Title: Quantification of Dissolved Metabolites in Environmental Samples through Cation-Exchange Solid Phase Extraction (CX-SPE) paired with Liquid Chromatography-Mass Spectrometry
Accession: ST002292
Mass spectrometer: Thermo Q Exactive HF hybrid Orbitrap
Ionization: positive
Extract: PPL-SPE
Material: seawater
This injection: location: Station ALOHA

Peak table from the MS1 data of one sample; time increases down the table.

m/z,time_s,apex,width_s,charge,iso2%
458.025,522,4.5e4,26,-,-
370.962,522,4.2e4,33,-,-
152.057,522,4.1e4,13,-,-
294.952,522,3.4e4,39,-,-
256.059,523,4.6e4,34,-,-
287.110,523,3.4e4,10,-,-
474.144,523,3.2e4,33,-,-
397.974,523,3.1e4,29,-,-
278.903,523,3.0e4,22,-,-
388.124,523,2.9e4,5,-,-
251.223,523,2.8e4,39,-,-
176.139,523,2.3e4,11,-,-
213.094,524,1.4e5,11,-,-
339.621,524,1.1e5,28,2,-
212.033,524,9.8e4,30,-,-
275.104,524,2.8e4,62,-,-
145.986,524,2.8e4,33,-,-
421.049,524,2.5e4,32,-,-
279.134,524,2.2e4,38,-,-
398.125,524,2.0e4,25,-,-
406.057,524,1.8e4,10,-,-
126.055,524,1.8e4,7,-,-
140.071,524,1.8e4,12,-,-
105.045,525,1.1e5,14,-,-
179.035,525,7.6e4,25,-,-
252.138,525,3.0e4,35,-,-
193.010,525,2.8e4,11,-,-
216.067,525,2.7e4,29,-,-
261.121,525,2.5e4,33,-,-
256.155,525,2.4e4,9,-,-
113.060,525,1.9e4,16,-,-
298.165,525,1.9e4,6,-,-
358.149,525,1.8e4,26,-,-
78.956,526,2.8e4,32,-,-
100.040,526,2.4e4,30,-,-
239.102,526,2.1e4,22,-,-
180.160,526,2.1e4,5,-,-
97.065,526,1.9e4,7,-,-
282.170,528,2.8e4,22,-,-
352.047,528,2.5e4,19,-,-
169.097,528,2.0e4,32,-,-
234.185,528,1.9e4,11,-,-
333.169,529,1.4e5,11,-,-
180.102,529,9.4e4,17,-,-
256.118,529,7.2e4,10,-,-
166.975,529,5.4e4,30,-,-
148.097,529,3.0e4,55,-,-
238.108,529,1.9e4,12,-,-
103.956,529,1.9e4,15,-,-
215.088,529,1.7e4,7,-,-
162.009,530,1.4e5,31,-,-
113.046,530,2.4e4,17,-,-
181.170,530,1.8e4,4,-,-
136.971,531,1.3e5,53,-,-
413.988,531,1.0e5,31,-,-
406.204,531,2.7e4,32,-,-
449.338,531,2.6e4,63,-,-
144.928,531,2.3e4,28,-,-
372.961,531,2.2e4,7,-,-
281.113,531,1.9e4,8,-,-
111.081,531,1.8e4,8,-,-
149.060,532,2.8e4,16,-,-
131.126,532,2.7e4,39,-,-
136.994,532,2.2e4,13,-,-
225.087,532,2.0e4,18,-,-
396.166,532,1.9e4,14,-,-
232.062,532,1.8e4,7,-,-
255.134,532,1.8e4,10,-,-
496.220,532,1.7e4,6,-,-
105.074,533,6.4e4,40,-,-
461.139,533,5.7e4,27,-,-
181.033,533,3.5e4,25,-,-
355.935,533,3.1e4,40,-,-
275.091,533,2.4e4,21,-,-
313.143,533,2.3e4,8,-,-
279.159,533,2.2e4,23,-,-
166.086,534,1.1e5,12,-,-
164.067,534,9.0e4,103,-,-
97.992,534,3.8e4,50,-,-
466.991,534,3.0e4,31,-,-
98.061,534,2.2e4,9,-,-
360.165,534,2.2e4,8,-,-
265.118,534,2.1e4,19,-,-
127.062,534,1.8e4,24,-,-
154.134,534,1.7e4,8,-,-
316.188,534,1.7e4,5,-,-
550.710,534,1.6e4,9,-,-
139.018,535,4.6e4,85,-,-
368.601,535,2.8e4,7,-,-
142.123,535,2.6e4,54,-,-
124.041,535,2.5e4,14,-,-
245.150,535,1.7e4,8,-,-
194.129,535,1.6e4,10,-,-
464.993,535,3.6e4,31,-,-
198.076,535,2.2e4,17,-,-
151.098,536,2.7e4,23,-,-
317.171,536,2.7e4,20,-,-
89.108,536,1.8e4,13,-,-
143.118,537,2.0e4,8,-,-
132.056,537,1.9e4,6,-,-
